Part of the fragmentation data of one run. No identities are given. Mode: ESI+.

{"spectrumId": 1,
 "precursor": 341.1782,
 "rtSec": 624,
 "mz": [98.975, 111.982, 119.082, 131.014, 163.046, 210.973, 211.067, 221.054, 223.065, 229.086, 233.090, 251.092, 317.174, 341.177],
 "intensity": [13, 13, 11, 16, 12, 11, 14, 10, 13, 13, 13, 14, 11, 100]}

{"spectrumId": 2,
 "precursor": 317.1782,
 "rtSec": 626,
 "mz": [91.056, 99.007, 110.976, 117.071, 119.082, 129.066, 131.084, 145.098, 159.135, 199.066, 241.114, 268.120, 289.833, 317.177],
 "intensity": [22, 14, 22, 18, 14, 13, 24, 17, 13, 13, 13, 13, 14, 100]}

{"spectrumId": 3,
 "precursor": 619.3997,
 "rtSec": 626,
 "mz": [289.943, 291.938, 329.958, 341.177, 373.965, 393.969, 413.972, 415.971, 455.988, 475.992, 477.988, 540.005, 541.007, 558.015],
 "intensity": [12, 10, 9, 17, 9, 33, 14, 17, 24, 28, 42, 100, 9, 34]}

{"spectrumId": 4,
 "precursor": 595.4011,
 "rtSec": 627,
 "mz": [95.092, 245.027, 262.090, 317.175, 318.181, 319.197, 335.188, 336.189, 467.274, 474.137, 495.316, 531.317, 549.348, 593.380],
 "intensity": [9, 9, 10, 100, 19, 11, 54, 17, 14, 9, 12, 10, 14, 9]}

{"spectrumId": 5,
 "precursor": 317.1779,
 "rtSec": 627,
 "mz": [95.088, 119.021, 119.084, 127.083, 142.004, 143.092, 149.105, 172.033, 190.962, 202.899, 243.733, 245.112, 285.171, 317.177],
 "intensity": [9, 9, 9, 9, 8, 9, 10, 8, 9, 9, 9, 8, 8, 100]}

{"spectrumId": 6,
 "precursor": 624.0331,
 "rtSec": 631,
 "mz": [331.953, 393.968, 395.964, 413.977, 415.973, 455.984, 475.994, 477.989, 540.005, 541.006, 558.014, 622.029, 624.029],
 "intensity": [2, 3, 1, 2, 2, 1, 3, 5, 12, 2, 4, 100, 2]}

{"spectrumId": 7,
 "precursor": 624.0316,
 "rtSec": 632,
 "mz": [291.938, 331.952, 351.960, 393.968, 413.976, 415.973, 455.987, 475.994, 477.988, 540.006, 541.008, 558.016, 622.029, 624.032],
 "intensity": [1, 2, 2, 3, 2, 2, 3, 3, 7, 15, 2, 4, 100, 3]}

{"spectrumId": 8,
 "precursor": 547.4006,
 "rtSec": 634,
 "mz": [273.817, 293.178, 294.179, 295.182, 311.188, 312.191, 313.193, 318.012, 329.198, 330.201, 341.305, 461.270, 535.835, 545.390],
 "intensity": [5, 72, 12, 10, 100, 10, 5, 5, 30, 8, 7, 7, 7, 6]}

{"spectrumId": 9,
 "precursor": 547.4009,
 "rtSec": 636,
 "mz": [118.978, 135.124, 140.073, 232.997, 286.014, 293.177, 294.179, 298.090, 311.188, 311.229, 312.195, 329.199, 461.261, 545.392],
 "intensity": [6, 5, 6, 5, 6, 58, 12, 7, 100, 10, 24, 23, 9, 6]}

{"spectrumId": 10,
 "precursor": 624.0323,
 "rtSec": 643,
 "mz": [331.953, 351.957, 393.970, 413.977, 415.972, 455.987, 457.980, 475.994, 477.990, 540.005, 541.008, 558.016, 622.029, 624.035],
 "intensity": [2, 2, 3, 2, 2, 2, 1, 3, 5, 12, 2, 5, 100, 2]}

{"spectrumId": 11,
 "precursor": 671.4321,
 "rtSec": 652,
 "mz": [327.217, 343.193, 344.194, 349.207, 351.222, 361.200, 362.207, 367.193, 368.197, 369.201, 385.203, 385.252, 653.445, 669.395],
 "intensity": [2, 11, 2, 1, 3, 3, 2, 100, 27, 4, 4, 1, 2, 1]}

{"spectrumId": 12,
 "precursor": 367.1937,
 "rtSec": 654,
 "mz": [97.969, 192.041, 249.073, 319.194, 320.196, 320.244, 327.219, 337.203, 338.205, 339.209, 341.200, 343.194, 361.202, 367.193],
 "intensity": [11, 12, 10, 54, 27, 17, 12, 100, 25, 12, 14, 14, 14, 78]}

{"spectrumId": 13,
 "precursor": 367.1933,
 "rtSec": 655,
 "mz": [105.001, 183.071, 209.043, 213.082, 319.193, 320.198, 329.214, 329.240, 337.202, 338.205, 341.205, 343.199, 355.223, 367.193],
 "intensity": [11, 14, 11, 10, 68, 13, 10, 11, 100, 18, 10, 14, 12, 50]}

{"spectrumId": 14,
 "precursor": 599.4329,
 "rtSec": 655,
 "mz": [104.107, 146.981, 319.194, 320.196, 321.186, 321.213, 337.204, 338.206, 339.210, 343.191, 355.214, 541.318, 543.341, 544.347],
 "intensity": [3, 3, 78, 18, 2, 2, 100, 25, 5, 2, 9, 3, 21, 3]}

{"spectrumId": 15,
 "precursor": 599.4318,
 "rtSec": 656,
 "mz": [104.107, 146.983, 317.182, 319.193, 320.198, 321.220, 337.205, 338.206, 339.215, 355.215, 356.221, 397.368, 543.343, 544.345],
 "intensity": [5, 5, 3, 80, 16, 3, 100, 17, 4, 9, 2, 5, 19, 2]}

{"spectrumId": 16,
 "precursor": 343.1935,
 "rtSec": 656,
 "mz": [110.975, 111.985, 128.986, 189.088, 219.065, 239.096, 319.192, 320.198, 322.220, 337.204, 338.208, 339.241, 341.191, 343.193],
 "intensity": [17, 12, 14, 13, 15, 15, 87, 22, 14, 100, 20, 12, 11, 83]}

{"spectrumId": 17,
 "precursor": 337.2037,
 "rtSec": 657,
 "mz": [130.999, 140.988, 165.020, 170.994, 174.989, 182.995, 184.986, 185.008, 189.006, 191.005, 199.019, 225.040, 319.195, 337.202],
 "intensity": [37, 23, 27, 53, 22, 25, 22, 39, 30, 20, 23, 35, 43, 100]}

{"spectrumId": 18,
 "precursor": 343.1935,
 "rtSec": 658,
 "mz": [95.087, 105.068, 110.974, 133.037, 153.018, 171.033, 212.117, 303.215, 319.194, 321.232, 337.203, 338.205, 339.202, 343.194],
 "intensity": [15, 15, 20, 15, 14, 17, 14, 20, 63, 23, 100, 49, 21, 57]}

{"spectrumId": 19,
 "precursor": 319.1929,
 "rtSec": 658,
 "mz": [110.971, 132.089, 133.102, 161.132, 163.146, 169.056, 176.013, 177.166, 190.046, 239.090, 263.235, 286.057, 317.170, 319.193],
 "intensity": [13, 11, 15, 20, 18, 10, 10, 12, 17, 15, 17, 11, 12, 100]}

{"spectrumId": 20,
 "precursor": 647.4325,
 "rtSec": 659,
 "mz": [161.137, 175.153, 341.205, 343.193, 344.199, 345.239, 351.218, 361.204, 362.208, 367.194, 368.197, 369.198, 385.208, 629.444],
 "intensity": [3, 3, 3, 34, 5, 3, 3, 6, 2, 100, 30, 5, 4, 3]}

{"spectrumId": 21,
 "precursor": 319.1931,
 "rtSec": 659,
 "mz": [107.088, 110.974, 138.977, 147.045, 154.028, 165.169, 167.036, 168.040, 172.031, 205.048, 221.080, 239.102, 263.230, 319.196],
 "intensity": [13, 19, 13, 25, 14, 14, 13, 14, 17, 13, 16, 13, 21, 100]}

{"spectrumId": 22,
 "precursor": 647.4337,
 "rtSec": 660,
 "mz": [95.084, 319.190, 327.212, 327.264, 343.194, 344.192, 361.207, 362.207, 367.193, 368.196, 369.202, 385.205, 629.455, 643.992],
 "intensity": [3, 4, 3, 3, 39, 7, 4, 5, 100, 20, 7, 6, 6, 3]}

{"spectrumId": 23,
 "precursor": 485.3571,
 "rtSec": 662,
 "mz": [96.983, 167.070, 219.050, 225.124, 264.975, 313.266, 337.202, 343.192, 352.256, 367.191, 369.202, 426.136, 431.345, 485.358],
 "intensity": [5, 5, 5, 6, 5, 5, 11, 5, 6, 12, 9, 6, 5, 100]}

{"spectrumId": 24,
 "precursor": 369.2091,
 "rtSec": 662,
 "mz": [119.082, 128.982, 139.006, 141.015, 175.148, 212.072, 229.188, 239.090, 249.079, 270.968, 279.132, 327.221, 367.193, 369.208],
 "intensity": [11, 11, 10, 10, 11, 9, 11, 11, 10, 8, 10, 9, 24, 100]}

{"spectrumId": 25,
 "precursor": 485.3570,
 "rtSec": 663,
 "mz": [97.068, 111.083, 175.148, 228.108, 252.896, 260.115, 320.191, 337.204, 343.192, 363.206, 369.204, 370.207, 483.353, 485.358],
 "intensity": [6, 7, 6, 6, 6, 6, 7, 12, 7, 6, 15, 8, 10, 100]}

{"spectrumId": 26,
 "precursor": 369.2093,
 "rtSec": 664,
 "mz": [110.975, 131.014, 133.032, 173.000, 193.055, 233.090, 234.083, 246.087, 251.090, 299.136, 309.145, 313.142, 367.196, 369.209],
 "intensity": [15, 14, 10, 12, 20, 11, 11, 12, 11, 11, 10, 11, 22, 100]}

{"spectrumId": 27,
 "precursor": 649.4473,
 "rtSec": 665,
 "mz": [147.076, 343.197, 344.195, 349.230, 353.237, 367.194, 368.196, 369.086, 369.208, 370.214, 371.208, 373.202, 387.219, 635.416],
 "intensity": [2, 8, 4, 4, 3, 27, 6, 2, 100, 23, 4, 6, 6, 3]}

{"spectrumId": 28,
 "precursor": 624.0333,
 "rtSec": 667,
 "mz": [331.954, 351.959, 393.970, 395.967, 413.977, 415.971, 455.988, 475.992, 477.990, 540.006, 541.007, 558.017, 622.029, 624.030],
 "intensity": [2, 1, 4, 1, 2, 2, 3, 4, 6, 16, 2, 4, 100, 3]}

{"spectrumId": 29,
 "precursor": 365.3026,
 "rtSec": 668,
 "mz": [136.090, 181.052, 217.046, 225.023, 284.105, 288.152, 293.138, 319.195, 320.189, 321.227, 337.205, 338.206, 355.213, 365.306],
 "intensity": [9, 13, 8, 9, 8, 9, 8, 100, 23, 8, 70, 20, 11, 15]}

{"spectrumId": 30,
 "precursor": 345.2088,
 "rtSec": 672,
 "mz": [100.091, 133.045, 135.077, 145.037, 182.114, 185.045, 203.086, 207.074, 247.105, 252.121, 263.090, 287.132, 331.213, 345.209],
 "intensity": [7, 9, 7, 9, 7, 10, 8, 7, 12, 7, 8, 7, 14, 100]}

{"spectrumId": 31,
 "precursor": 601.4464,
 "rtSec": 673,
 "mz": [313.930, 319.202, 337.202, 343.192, 344.204, 344.944, 345.209, 346.212, 347.215, 361.202, 363.219, 364.225, 517.331, 543.341],
 "intensity": [2, 3, 3, 12, 3, 2, 100, 34, 6, 4, 35, 11, 3, 3]}

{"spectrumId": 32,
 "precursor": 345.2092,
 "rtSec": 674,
 "mz": [109.098, 110.976, 154.092, 156.077, 201.095, 205.091, 210.060, 212.069, 239.087, 247.099, 283.120, 295.206, 296.199, 345.210],
 "intensity": [14, 18, 12, 12, 11, 11, 10, 13, 11, 18, 13, 15, 12, 100]}

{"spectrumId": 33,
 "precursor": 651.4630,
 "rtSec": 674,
 "mz": [170.000, 310.153, 312.161, 313.177, 329.172, 343.192, 344.193, 345.208, 346.213, 349.208, 363.221, 364.222, 365.226, 369.208],
 "intensity": [5, 6, 4, 4, 5, 15, 5, 100, 26, 4, 32, 9, 5, 5]}

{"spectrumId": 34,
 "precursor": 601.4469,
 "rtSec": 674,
 "mz": [301.210, 303.212, 322.231, 337.202, 343.194, 344.200, 345.208, 346.213, 347.215, 361.203, 363.219, 364.220, 365.227, 543.346],
 "intensity": [4, 4, 4, 8, 15, 4, 100, 31, 4, 5, 51, 10, 6, 7]}

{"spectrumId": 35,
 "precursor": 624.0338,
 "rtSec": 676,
 "mz": [367.192, 369.208, 393.969, 413.974, 415.969, 455.987, 457.983, 475.994, 477.990, 540.005, 541.008, 558.016, 622.029, 624.033],
 "intensity": [2, 2, 3, 2, 2, 3, 2, 3, 5, 13, 2, 4, 100, 3]}

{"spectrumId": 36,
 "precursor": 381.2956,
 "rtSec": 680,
 "mz": [188.005, 229.128, 279.218, 280.217, 295.193, 296.197, 313.204, 314.210, 331.213, 333.250, 344.196, 345.211, 360.248, 381.297],
 "intensity": [16, 16, 16, 16, 68, 16, 64, 28, 100, 23, 19, 23, 24, 28]}

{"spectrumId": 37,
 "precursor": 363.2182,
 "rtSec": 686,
 "mz": [168.992, 187.005, 189.004, 259.884, 297.216, 319.188, 321.210, 322.206, 337.202, 338.213, 339.218, 339.281, 340.224, 357.221],
 "intensity": [19, 14, 21, 14, 20, 14, 100, 19, 24, 20, 72, 15, 15, 39]}

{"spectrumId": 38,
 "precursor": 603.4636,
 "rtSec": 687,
 "mz": [319.192, 320.196, 321.209, 322.214, 325.211, 337.203, 338.205, 339.220, 340.224, 341.215, 345.223, 355.215, 357.231, 358.232],
 "intensity": [22, 7, 75, 21, 11, 27, 5, 100, 32, 6, 3, 5, 26, 12]}

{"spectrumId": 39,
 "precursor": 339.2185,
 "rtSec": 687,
 "mz": [109.031, 127.964, 157.017, 168.990, 174.990, 184.986, 185.019, 189.004, 196.075, 321.207, 323.224, 324.322, 337.198, 339.216],
 "intensity": [12, 12, 17, 12, 11, 11, 12, 11, 11, 46, 16, 11, 17, 100]}

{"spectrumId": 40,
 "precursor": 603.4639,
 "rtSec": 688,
 "mz": [305.237, 319.195, 320.199, 321.209, 322.212, 323.216, 325.205, 337.205, 338.200, 339.220, 340.223, 341.217, 357.228, 358.233],
 "intensity": [2, 7, 3, 66, 18, 3, 2, 8, 2, 100, 20, 4, 20, 5]}

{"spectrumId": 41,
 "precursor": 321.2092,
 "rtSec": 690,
 "mz": [93.074, 97.064, 107.085, 109.102, 125.097, 135.117, 142.999, 149.133, 163.148, 209.118, 247.239, 287.149, 319.195, 321.208],
 "intensity": [21, 18, 19, 24, 19, 39, 19, 29, 30, 18, 23, 23, 38, 100]}

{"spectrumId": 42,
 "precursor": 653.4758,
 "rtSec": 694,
 "mz": [129.102, 155.087, 355.345, 368.184, 369.206, 371.176, 371.224, 372.231, 373.233, 387.210, 389.238, 390.238, 391.224, 392.246],
 "intensity": [3, 2, 2, 2, 9, 2, 100, 18, 5, 3, 24, 6, 2, 2]}

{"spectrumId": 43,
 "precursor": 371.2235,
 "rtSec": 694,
 "mz": [131.001, 147.045, 149.131, 158.030, 181.051, 195.100, 211.108, 232.081, 266.940, 279.212, 301.174, 324.243, 339.207, 371.223],
 "intensity": [11, 11, 16, 15, 21, 11, 10, 10, 13, 13, 15, 11, 14, 100]}

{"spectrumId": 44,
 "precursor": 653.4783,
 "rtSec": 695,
 "mz": [189.161, 192.076, 245.217, 345.217, 349.211, 369.206, 370.220, 371.224, 372.228, 373.225, 389.235, 390.238, 483.277, 600.282],
 "intensity": [3, 3, 2, 2, 3, 13, 9, 100, 27, 9, 23, 8, 3, 3]}

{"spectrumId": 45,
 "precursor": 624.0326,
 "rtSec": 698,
 "mz": [290.928, 331.954, 351.959, 393.970, 413.976, 415.972, 455.988, 475.993, 477.987, 540.005, 541.008, 558.016, 622.029, 624.035],
 "intensity": [2, 2, 2, 3, 2, 3, 4, 4, 5, 14, 2, 5, 100, 3]}

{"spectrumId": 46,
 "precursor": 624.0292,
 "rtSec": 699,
 "mz": [291.939, 331.951, 393.970, 413.976, 415.970, 455.985, 475.992, 477.987, 540.004, 541.007, 558.012, 559.019, 622.029, 624.033],
 "intensity": [1, 2, 3, 2, 3, 3, 4, 5, 14, 2, 5, 1, 100, 3]}

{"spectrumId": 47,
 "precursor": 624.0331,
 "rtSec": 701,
 "mz": [291.939, 331.953, 393.971, 413.976, 415.972, 455.984, 457.985, 475.992, 477.988, 540.005, 541.009, 558.016, 622.029, 624.033],
 "intensity": [1, 2, 3, 2, 2, 3, 2, 4, 5, 13, 2, 5, 100, 3]}

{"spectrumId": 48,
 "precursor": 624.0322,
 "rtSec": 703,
 "mz": [331.954, 351.960, 393.970, 413.975, 415.972, 455.987, 475.992, 477.990, 478.990, 540.005, 541.008, 558.016, 622.029, 624.034],
 "intensity": [2, 1, 3, 2, 2, 3, 4, 5, 1, 11, 1, 5, 100, 2]}

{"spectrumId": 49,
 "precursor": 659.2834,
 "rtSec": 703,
 "mz": [182.033, 321.202, 322.103, 340.234, 350.224, 364.189, 377.232, 464.269, 488.770, 511.562, 533.305, 621.750, 636.536, 659.283],
 "intensity": [8, 11, 10, 9, 10, 9, 14, 8, 8, 9, 9, 8, 9, 100]}

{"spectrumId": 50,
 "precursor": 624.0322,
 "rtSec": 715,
 "mz": [331.951, 351.959, 393.969, 413.978, 415.974, 455.988, 457.987, 475.994, 477.987, 540.005, 541.010, 558.016, 622.029, 624.034],
 "intensity": [1, 1, 4, 2, 2, 3, 1, 3, 5, 12, 2, 6, 100, 3]}

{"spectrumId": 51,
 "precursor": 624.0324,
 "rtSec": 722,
 "mz": [289.944, 331.951, 351.957, 393.969, 413.976, 415.970, 455.986, 475.993, 477.989, 540.006, 541.007, 558.016, 622.028, 624.030],
 "intensity": [2, 1, 1, 3, 2, 2, 3, 3, 6, 13, 2, 4, 100, 3]}

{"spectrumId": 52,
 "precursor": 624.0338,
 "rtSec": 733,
 "mz": [331.954, 333.942, 351.958, 393.969, 413.976, 415.972, 455.988, 475.996, 477.988, 540.005, 541.008, 558.017, 622.028, 624.036],
 "intensity": [3, 1, 2, 4, 2, 2, 2, 3, 6, 13, 2, 4, 100, 3]}

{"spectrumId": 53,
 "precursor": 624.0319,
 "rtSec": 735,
 "mz": [289.942, 333.950, 351.960, 393.969, 413.975, 415.973, 455.983, 475.994, 477.989, 540.005, 541.005, 558.018, 622.029, 624.037],
 "intensity": [1, 1, 1, 3, 2, 2, 2, 3, 5, 16, 2, 5, 100, 4]}

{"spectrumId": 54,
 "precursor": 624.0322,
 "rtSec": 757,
 "mz": [289.943, 331.954, 351.957, 393.970, 413.976, 415.972, 455.986, 475.993, 477.987, 540.005, 541.011, 558.015, 622.028, 624.037],
 "intensity": [1, 2, 2, 3, 2, 3, 3, 5, 6, 13, 1, 4, 100, 2]}

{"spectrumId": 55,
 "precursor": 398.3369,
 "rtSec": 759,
 "mz": [117.958, 124.999, 131.971, 149.983, 164.998, 166.066, 184.072, 222.035, 227.940, 243.938, 244.918, 287.946, 311.955, 313.937],
 "intensity": [26, 17, 17, 17, 20, 15, 100, 17, 14, 15, 16, 15, 14, 16]}

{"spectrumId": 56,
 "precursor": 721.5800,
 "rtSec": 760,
 "mz": [125.003, 146.979, 184.073, 184.099, 253.277, 264.275, 282.272, 359.254, 404.316, 426.206, 542.494, 556.512, 591.644, 666.485],
 "intensity": [12, 12, 100, 12, 12, 19, 12, 13, 13, 12, 29, 12, 12, 34]}

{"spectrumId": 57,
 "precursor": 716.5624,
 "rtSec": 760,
 "mz": [184.074, 252.266, 264.267, 265.269, 282.275, 300.284, 506.491, 518.495, 519.493, 520.501, 536.500, 538.528, 556.520, 699.577],
 "intensity": [33, 24, 100, 39, 24, 10, 9, 33, 11, 9, 9, 13, 7, 9]}

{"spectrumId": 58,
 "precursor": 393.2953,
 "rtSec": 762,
 "mz": [147.122, 180.959, 184.073, 203.140, 207.051, 213.100, 221.931, 252.985, 264.270, 281.176, 314.932, 362.243, 363.855, 393.297],
 "intensity": [9, 13, 16, 8, 8, 8, 8, 8, 18, 10, 9, 10, 8, 100]}

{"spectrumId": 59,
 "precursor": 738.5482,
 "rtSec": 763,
 "mz": [145.010, 184.071, 245.236, 254.249, 265.265, 394.294, 414.229, 415.229, 517.974, 528.169, 573.524, 682.471, 736.058, 738.548],
 "intensity": [4, 29, 4, 4, 4, 7, 4, 4, 4, 4, 6, 6, 4, 100]}

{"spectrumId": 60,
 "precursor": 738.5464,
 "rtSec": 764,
 "mz": [107.968, 184.071, 185.072, 203.058, 216.975, 282.278, 285.812, 289.240, 427.723, 554.537, 555.520, 649.693, 736.466, 738.543],
 "intensity": [5, 15, 8, 6, 4, 6, 5, 4, 4, 5, 7, 5, 5, 100]}

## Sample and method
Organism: Mus musculus
Instrument: maXis
Preparation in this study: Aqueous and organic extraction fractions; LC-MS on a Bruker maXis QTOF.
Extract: aqueous
Study: Mouse dataset
Keywords: Mouse
